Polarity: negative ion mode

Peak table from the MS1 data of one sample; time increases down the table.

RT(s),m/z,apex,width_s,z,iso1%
375,102.949,3.0e1,10,-,-
375,160.841,2.0e1,2,-,-
376,100.930,1.1e1,9,-,-
376,133.010,6.5e0,5,-,-
376,118.993,5.1e0,5,-,-
377,476.101,2.0e1,5,-,-
377,195.812,1.2e1,11,-,-
377,563.332,6.1e0,7,-,-
377,127.869,1.9e1,6,-,-
377,556.288,4.1e0,4,-,-
378,174.882,1.1e1,6,-,-
379,173.871,1.9e1,2,-,-
379,145.931,8.1e0,6,-,-
379,134.991,7.1e0,5,-,-
379,469.780,6.1e0,7,-,-
379,134.984,1.2e1,5,-,-
380,520.316,2.2e1,7,-,-
380,172.834,3.3e1,11,-,-
381,183.015,1.5e1,9,-,-
381,520.330,1.6e1,3,-,-
381,101.948,5.1e0,4,-,-
382,168.839,1.8e1,6,-,-
382,103.919,1.3e1,9,-,-
382,146.938,1.2e1,8,-,-
382,640.109,3.4e1,5,-,-
382,545.327,5.1e0,3,-,-
383,438.025,2.1e1,3,-,-
383,160.842,1.8e1,3,-,-
383,185.036,1.5e1,6,-,-
383,562.341,7.1e0,2,-,-
383,123.904,5.1e0,5,-,-
384,642.120,8.1e0,4,-,-
385,115.920,2.1e1,8,-,-
385,145.932,9.1e0,6,-,-
385,494.100,7.1e0,4,-,-
385,118.996,5.1e0,5,-,-
385,174.826,1.4e1,5,-,-
385,103.922,1.1e1,4,-,-
386,197.813,1.5e1,4,-,-
386,183.011,1.2e1,5,-,-
